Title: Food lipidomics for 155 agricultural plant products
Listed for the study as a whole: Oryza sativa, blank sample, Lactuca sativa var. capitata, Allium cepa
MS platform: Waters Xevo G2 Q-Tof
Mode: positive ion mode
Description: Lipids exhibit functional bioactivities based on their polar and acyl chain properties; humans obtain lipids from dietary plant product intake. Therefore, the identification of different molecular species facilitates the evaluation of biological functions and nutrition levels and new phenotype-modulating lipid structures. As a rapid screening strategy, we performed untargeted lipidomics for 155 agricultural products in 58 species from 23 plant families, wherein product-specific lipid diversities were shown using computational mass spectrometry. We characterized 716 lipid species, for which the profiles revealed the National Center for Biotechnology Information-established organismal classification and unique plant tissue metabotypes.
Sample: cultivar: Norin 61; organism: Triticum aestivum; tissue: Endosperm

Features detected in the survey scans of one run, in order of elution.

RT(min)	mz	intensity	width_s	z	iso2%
10.27	1001.9301	8.5e2	9	1	-
10.27	848.7598	6.9e2	11	-	-
10.29	964.8297	1.4e3	8	1	-
10.29	190.9559	1.3e3	14	-	-
10.29	371.3095	1.1e3	14	-	-
10.29	979.8176	1.0e3	8	-	-
10.29	974.9044	1.0e3	7	-	-
10.29	227.1311	7.4e2	13	-	-
10.31	989.8513	1.2e3	7	1	-
10.31	211.1325	1.0e3	7	-	-
10.31	393.2827	6.1e2	4	-	-
10.33	876.8096	6.0e2	11	-	-
10.34	1026.9277	8.4e2	6	-	-
10.34	237.1709	7.0e2	12	-	-
10.34	866.8712	6.4e2	8	-	-
10.34	1005.8134	6.3e2	6	-	-
10.36	866.8601	7.8e2	8	-	-
10.37	996.8734	7.7e2	4	-	-
10.37	205.0816	7.7e2	14	-	-
10.38	1168.0244	6.0e2	3	-	-
10.39	338.3417	6.5e2	13	-	-
10.39	199.0938	6.7e2	2	-	-
10.40	1153.0138	1.3e3	4	-	-
10.40	193.1443	1.2e3	20	-	-
10.40	157.0886	8.1e2	2	-	-
10.40	478.3547	6.8e2	2	-	-
10.40	444.4077	1.2e3	4	-	-
10.41	920.8529	1.7e3	3	1	20
10.41	399.3452	1.4e3	11	-	-
10.41	211.1356	1.0e3	2	-	-
10.41	713.6864	8.0e2	3	-	-
10.41	1153.0033	1.8e3	4	1	45
10.41	227.1286	9.4e2	13	-	-
10.41	1026.9029	8.5e2	1	-	-
10.41	309.2249	6.1e2	5	-	-
10.42	371.3178	8.2e2	5	-	-
10.42	874.7864	6.5e2	8	-	-
10.42	400.4026	6.2e2	4	-	-
10.42	973.8600	6.1e2	3	-	-
10.43	973.9105	9.3e2	2	-	-
10.43	183.1021	8.8e2	25	-	-
10.43	195.1247	6.7e2	7	-	-
10.44	420.3203	1.6e3	9	-	-
10.44	399.3959	9.9e2	6	-	-
10.44	117.0951	5.8e2	3	-	-
10.45	672.6608	1.7e3	9	-	-
10.46	910.8315	1.1e3	4	1	-
10.46	155.1061	6.5e2	7	-	-
10.47	1005.8256	8.8e2	6	-	-
10.47	960.8899	6.0e2	3	-	-
10.47	149.9378	5.9e2	6	-	-
10.48	990.8574	1.5e3	4	-	-
10.48	114.0925	8.1e2	3	-	-
10.48	1147.8602	5.9e2	2	-	-
10.48	1061.0306	8.1e2	4	-	-
10.48	185.1165	6.4e2	10	-	-
10.49	228.1913	1.7e3	6	-	-
10.49	280.1650	9.3e2	5	-	-
10.49	225.1483	7.7e2	3	-	-
10.49	1006.8312	7.4e2	6	-	-
10.49	241.1457	5.8e2	4	-	-
10.51	1013.9388	7.3e2	6	-	-
10.52	902.8150	7.6e2	4	-	-
10.53	948.8859	1.2e3	8	1	-
10.53	193.1429	1.2e3	4	-	-
10.53	898.7957	7.4e2	4	1	-
10.53	225.1149	6.9e2	5	-	-
10.53	718.5477	5.9e2	5	-	-
10.54	951.8377	7.2e2	4	1	-
10.54	226.1864	6.1e2	3	-	-
10.55	999.9305	1.3e3	2	-	-
10.55	989.9237	8.7e2	2	-	-
10.55	1013.9057	7.4e2	2	-	-
10.55	848.7714	6.4e2	5	-	-
10.56	279.1664	1.7e3	3	-	-
10.56	246.1759	7.1e2	3	-	-
10.56	187.0983	6.8e2	1	-	-
10.56	876.7986	9.3e2	6	-	-
10.56	195.1225	7.9e2	3	-	-
10.56	873.7689	6.0e2	3	-	-
10.57	188.9576	1.7e3	20	-	-
10.57	909.8751	1.3e3	2	-	-
10.57	993.8092	7.0e2	2	-	-
10.57	1013.9207	6.6e2	2	-	-
10.58	413.2701	8.6e2	1	-	-
10.58	450.3465	6.5e2	2	-	-
10.58	116.1058	6.4e2	7	-	-
10.58	237.1714	6.3e2	3	-	-
10.58	974.9081	1.4e3	4	-	-
10.58	193.1464	1.2e3	12	-	-
10.58	977.8303	8.0e2	2	-	-
10.58	1000.9235	6.6e2	4	-	-
10.58	901.8110	6.4e2	1	-	-
10.59	976.9072	9.0e2	2	-	-
10.59	173.0804	6.4e2	2	-	-
10.59	139.0454	6.1e2	4	-	-
10.59	872.7762	1.2e3	2	-	-
10.59	371.3161	6.7e2	3	-	-
10.59	199.1685	6.4e2	3	-	-
10.60	151.0959	1.1e3	12	-	-
10.60	195.1214	8.2e2	4	-	-
10.60	280.1634	7.5e2	2	-	-
10.60	241.1341	6.1e2	2	-	-
10.61	975.9064	1.5e3	3	-	-
10.61	187.1290	6.3e2	4	-	-
10.61	293.2003	5.8e2	2	-	-
10.61	371.3204	1.0e3	2	-	-
10.61	227.1992	9.4e2	1	-	-
10.61	966.8666	6.2e2	2	-	-
10.62	399.3432	1.4e3	5	-	-
10.62	1014.9254	7.5e2	8	-	-
10.62	874.7863	5.8e2	4	-	-
10.62	441.2963	7.4e2	2	-	-
10.62	309.2293	6.6e2	4	-	-
10.62	444.4044	9.0e2	6	-	-
10.62	946.8961	8.7e2	1	-	-
10.62	260.1465	8.5e2	2	-	-
10.62	183.0943	8.4e2	2	-	-
10.62	910.8743	7.1e2	4	-	-
10.62	1002.9364	6.1e2	2	-	-
10.62	428.3819	6.0e2	2	-	-
10.63	939.8379	8.1e2	4	1	-
10.63	449.3335	7.5e2	4	-	-
10.63	1015.8735	6.5e2	2	-	-
10.64	227.1278	1.1e3	8	1	-
10.64	909.8798	7.9e2	3	-	-
10.64	207.1589	7.0e2	5	-	-
10.64	251.1874	1.6e3	3	-	-
10.64	185.1140	1.1e3	2	-	-
10.64	183.1019	8.8e2	8	-	-
10.64	1003.9342	6.6e2	3	-	-
10.65	399.3486	1.2e3	3	-	-
10.65	1012.9225	8.5e2	3	-	-
10.65	157.0867	6.0e2	3	-	-
10.65	280.1633	8.1e2	2	-	-
10.65	450.3543	7.5e2	2	-	-
10.65	205.0871	7.1e2	8	-	-
10.65	167.1099	5.9e2	7	-	-
10.66	117.0904	7.7e2	1	-	-
10.66	102.0915	6.9e2	6	-	-
10.66	393.2944	1.2e3	3	-	-
10.66	413.2643	7.6e2	13	-	-
10.66	973.9036	9.6e2	2	-	-
10.66	239.1244	9.1e2	1	-	-
10.66	963.9109	8.9e2	5	-	-
10.66	163.1324	6.5e2	2	-	-
10.67	936.8899	1.4e3	2	-	-
10.67	371.3112	1.1e3	12	-	-
10.67	991.8739	1.0e3	3	-	-
10.67	988.8978	9.5e2	1	-	-
10.67	185.1192	7.0e2	4	-	-
10.67	444.4084	6.7e2	4	-	-
10.67	897.7704	6.1e2	1	-	-
10.67	850.7741	9.0e2	1	-	-
10.67	211.1340	7.8e2	19	-	-
10.68	169.0861	1.2e3	4	-	-
10.68	193.1402	1.2e3	4	-	-
10.68	103.1114	1.2e3	4	-	-
10.68	989.9441	7.0e2	3	-	-
10.68	173.1184	6.3e2	2	-	-
10.69	171.1022	6.0e2	9	-	-
10.69	267.1569	5.8e2	3	-	-
10.70	1102.9947	6.9e2	4	-	-
10.70	900.7836	6.2e2	2	-	-
10.70	171.1503	1.1e3	6	-	-
10.71	1000.9135	1.5e3	2	1	-
10.71	1011.9187	1.3e3	1	-	-
10.71	151.0995	8.4e2	3	-	-
10.71	848.7682	7.1e2	2	-	-
10.71	1039.9535	6.6e2	5	-	-
10.71	155.1047	6.0e2	5	-	-
10.71	449.3406	8.4e2	8	-	-
10.71	444.4057	7.4e2	5	-	-
10.71	183.1037	7.1e2	6	-	-
10.72	327.0106	9.8e2	2	-	-
10.72	207.1616	7.5e2	4	-	-
10.72	309.2280	6.9e2	5	-	-
10.72	1003.8623	5.8e2	4	-	-
10.72	399.3503	1.0e3	6	-	-
10.72	1040.9420	5.8e2	3	-	-
10.73	966.8517	8.5e2	1	-	-
10.73	1003.8958	1.0e3	3	-	-
10.73	876.7962	6.0e2	5	-	-
10.74	171.1458	7.7e2	4	-	-
10.74	244.1549	6.5e2	3	-	-
10.74	450.3459	6.2e2	6	-	-
10.74	393.2877	6.2e2	5	-	-
10.74	157.0864	6.2e2	9	-	-
10.74	974.9064	6.2e2	4	-	-
10.74	371.3165	9.8e2	14	-	-
10.74	1019.8656	7.5e2	3	-	-
10.74	237.1710	6.9e2	3	-	-
10.74	225.1080	6.4e2	3	-	-
10.74	195.1325	6.0e2	2	-	-
10.75	1001.9556	1.0e3	4	-	-
10.75	1004.8796	6.7e2	2	-	-
10.76	965.8710	1.6e3	4	-	-
10.76	169.0841	8.9e2	4	-	-
10.77	966.8595	9.8e2	8	-	-
10.77	450.3560	6.9e2	3	-	-
10.77	872.7456	6.8e2	8	-	-
10.78	123.0815	6.1e2	16	-	-
10.79	229.1419	6.1e2	7	-	-
10.80	965.8500	1.8e3	9	1	-
10.80	309.2230	5.9e2	7	-	-
10.81	963.9237	9.0e2	6	-	-
10.81	183.0975	6.6e2	5	-	-
10.81	181.0818	5.9e2	4	-	-
10.82	1028.9450	1.5e3	7	-	-
10.82	1013.9184	1.4e3	5	-	-
10.82	1014.9349	1.0e3	4	-	-
10.82	139.0414	8.0e2	4	-	-
10.82	982.8289	8.0e2	7	-	-
10.84	1027.9341	1.4e3	9	-	-
10.85	253.1479	6.4e2	4	-	-
10.85	211.1292	5.9e2	6	-	-
10.86	227.1279	1.3e3	11	-	-
10.86	155.1083	7.7e2	6	-	-
10.87	183.1020	9.9e2	4	-	-
10.87	171.1491	9.7e2	6	-	-
10.87	922.8684	7.1e2	5	-	-
10.87	279.1469	7.2e2	3	-	-
10.87	223.1354	6.0e2	3	-	-
10.88	913.8410	7.8e2	2	-	-
10.88	477.3653	7.3e2	3	-	-
10.89	913.8594	1.0e3	6	-	-
10.89	1027.9159	1.0e3	2	-	-
10.90	948.8971	1.7e3	3	1	-
10.90	975.9055	7.0e2	8	-	-
10.90	193.1446	1.6e3	15	-	-
10.90	155.1047	8.6e2	4	-	-
10.91	183.1045	8.0e2	2	-	-
10.91	975.8903	7.8e2	2	-	-
10.91	413.2581	6.2e2	2	-	-
10.91	187.1207	6.8e2	2	-	-
10.91	156.1129	6.2e2	6	-	-
10.91	874.7935	6.0e2	3	1	-
10.91	912.8368	5.9e2	2	-	-
10.93	190.9575	1.5e3	42	-	-
10.93	399.3361	9.3e2	2	-	-
10.94	450.3519	7.1e2	3	-	-
10.94	384.3409	6.8e2	3	-	-
10.94	199.1688	6.4e2	2	-	-
10.94	874.7826	8.0e2	5	-	-
10.94	309.2192	7.7e2	2	-	-
10.94	991.8839	6.5e2	3	-	-
10.94	413.2628	6.0e2	3	-	-
10.94	948.8978	1.2e3	2	-	-
10.95	193.1386	1.3e3	4	-	-
10.95	195.1231	1.0e3	2	-	-
10.95	371.3220	8.7e2	2	-	-
10.95	444.3963	6.7e2	2	-	-
10.95	1033.8502	8.0e2	6	-	-
10.95	195.1015	6.4e2	5	-	-
10.96	188.9532	1.3e3	4	-	-
10.96	227.1237	9.7e2	6	-	-
10.96	1038.9540	8.9e2	6	1	-
10.96	1001.9178	6.2e2	5	-	-
10.98	449.3251	1.0e3	6	-	-
10.98	153.0871	9.8e2	3	-	-
10.98	1040.9585	6.3e2	5	-	-
10.99	1053.9437	1.6e3	6	1	-
10.99	836.7544	6.3e2	5	-	-
11.00	211.1313	6.0e2	4	-	-
11.02	1018.9161	7.5e2	4	-	-
11.03	169.0852	1.1e3	7	-	-
11.04	1017.8849	1.4e3	7	-	-
11.04	151.0949	6.7e2	8	-	-
11.04	209.1141	6.2e2	2	-	-
11.04	399.3459	1.5e3	5	-	-
11.04	477.3598	6.3e2	2	-	-
11.05	103.1144	6.8e2	8	-	-
11.05	1001.9237	9.7e2	2	-	-
11.06	979.8720	5.9e2	2	-	-
11.06	244.1502	7.1e2	3	-	-
11.06	207.1615	6.1e2	7	-	-
11.06	205.0890	5.9e2	7	-	-
11.07	155.1074	7.2e2	11	-	-
11.07	874.7671	7.0e2	2	-	-
11.07	900.8078	6.7e2	5	-	-
11.07	195.1249	6.6e2	3	-	-
11.07	449.3411	1.0e3	3	-	-
11.07	255.1625	6.8e2	2	-	-
11.07	1015.9238	1.3e3	2	-	-
11.07	193.1420	1.1e3	13	-	-
11.08	193.1459	1.1e3	2	-	-
11.08	444.4040	8.3e2	11	-	-
11.08	371.3175	1.1e3	4	-	-
11.08	195.1214	8.1e2	3	-	-
11.11	449.3299	1.1e3	2	-	-
11.11	1127.0460	7.7e2	1	-	-
11.11	137.0997	7.4e2	3	-	-
11.11	223.1368	6.1e2	2	-	-
11.11	227.1261	1.0e3	3	-	-
11.11	115.0749	5.8e2	3	-	-
11.11	171.1016	8.6e2	8	-	-
11.11	255.1544	6.0e2	4	-	-
11.12	1001.9319	1.6e3	6	-	-
11.12	169.0875	1.0e3	4	-	-
11.12	810.7395	6.8e2	2	-	-
11.12	938.8986	6.2e2	3	-	-
11.13	989.9226	7.2e2	2	-	-
11.13	1002.9497	6.1e2	2	-	-
11.14	485.4303	9.1e2	3	-	-
11.14	444.4131	6.4e2	2	-	-
11.14	188.9579	1.6e3	28	-	-
11.14	449.3375	1.1e3	3	-	-
11.14	185.1174	9.2e2	4	-	-
11.14	977.9210	7.3e2	2	-	-
11.15	988.9477	8.5e2	2	1	-
11.15	205.0879	7.6e2	5	-	-
11.15	309.2259	7.5e2	2	-	-
11.16	188.9609	1.2e3	2	-	-
11.16	151.0969	1.1e3	8	-	-
11.16	183.1047	8.3e2	2	-	-
11.16	416.3680	6.8e2	2	-	-
11.16	1128.0646	1.0e3	4	-	-
11.16	102.0915	6.3e2	3	-	-
11.17	427.3748	1.6e3	2	-	-
11.17	338.3434	5.8e2	3	-	-
11.17	421.3277	7.0e2	1	-	-
11.18	990.9273	1.3e3	1	-	-
11.18	444.4072	9.7e2	3	-	-
11.18	171.1332	7.8e2	2	-	-
11.19	227.1259	8.6e2	3	-	-
11.19	223.1366	6.8e2	1	-	-
11.19	1014.9464	6.6e2	3	-	-
11.19	441.2959	7.0e2	2	-	-
11.19	207.1570	6.7e2	3	-	-
11.19	213.1073	6.7e2	1	-	-
11.19	237.1729	6.0e2	2	-	-
11.20	197.1186	6.8e2	1	-	-
11.20	229.2018	6.4e2	2	-	-
11.20	166.9583	5.8e2	5	-	-
11.20	1128.0504	9.2e2	4	-	-
11.21	399.3503	1.1e3	6	-	-
11.21	874.7596	6.2e2	2	-	-
11.21	211.1008	8.1e2	2	-	-
11.21	1003.9318	7.6e2	5	-	-
11.21	185.1164	6.9e2	4	-	-
11.21	246.1712	6.4e2	3	-	-
11.21	195.1264	6.3e2	2	-	-
11.22	227.1285	1.2e3	4	-	-
11.22	211.1333	7.9e2	5	-	-
11.22	167.1096	7.4e2	2	-	-
11.22	183.1042	6.5e2	2	-	-
11.22	179.1302	5.8e2	2	-	-
11.22	229.1468	6.8e2	3	-	-
11.22	260.1423	6.4e2	2	-	-
11.22	244.1550	6.0e2	2	-	-
11.22	902.8225	5.9e2	1	-	-
11.23	1127.0499	7.3e2	1	-	-
11.23	171.1492	1.1e3	11	-	-
11.23	318.1860	6.8e2	2	-	-
11.24	444.4041	8.4e2	3	-	-
11.24	450.3400	7.1e2	2	-	-
11.24	449.3407	1.1e3	5	-	-
11.25	135.1047	8.2e2	2	-	-
11.25	876.7963	8.0e2	3	-	-
11.25	195.1206	7.1e2	4	-	-
11.25	1003.9402	6.8e2	4	-	-
11.25	183.0987	6.1e2	2	-	-
11.25	153.0928	5.9e2	4	-	-
11.26	371.3157	9.4e2	6	-	-
11.26	428.3849	8.9e2	2	-	-
11.26	197.1182	6.5e2	2	-	-
11.27	399.3406	1.1e3	3	-	-
11.27	117.0926	6.5e2	3	-	-
11.27	183.1021	7.5e2	1	-	-
11.28	1026.9437	1.6e3	2	-	-
11.28	1029.9693	9.7e2	2	-	-
11.28	171.0987	7.1e2	2	-	-
11.28	260.1501	6.5e2	3	-	-
11.28	201.1127	5.9e2	4	-	-
11.28	211.1335	9.3e2	4	-	-
11.28	195.1233	7.0e2	3	-	-
11.29	1027.9337	1.2e3	2	-	-
11.29	309.2253	7.1e2	2	-	-
11.29	1030.9497	6.4e2	6	1	-
11.29	227.1293	8.7e2	2	-	-
11.30	111.0891	7.3e2	3	-	-
11.30	950.9054	6.1e2	4	-	-
11.30	211.0961	5.8e2	2	-	-
11.30	123.0830	6.1e2	4	-	-
11.31	171.1518	1.4e3	10	-	-
11.31	193.1455	1.1e3	2	-	-
11.31	1029.9447	1.1e3	4	-	-
11.31	169.0906	9.6e2	2	-	-
11.31	441.2886	5.9e2	2	-	-
11.31	1027.9436	9.5e2	3	-	-
11.31	993.8878	9.2e2	3	1	-
11.31	449.3382	8.4e2	1	-	-
11.31	1026.9376	8.4e2	3	-	-
11.32	139.0443	7.5e2	1	-	-
11.32	151.0978	1.1e3	10	-	-
11.33	449.3548	8.7e2	1	-	-
11.33	1016.9306	7.6e2	2	-	-
11.33	241.1432	5.8e2	3	-	-
11.34	130.1615	7.2e2	1	-	-
11.34	399.3468	1.5e3	8	-	-
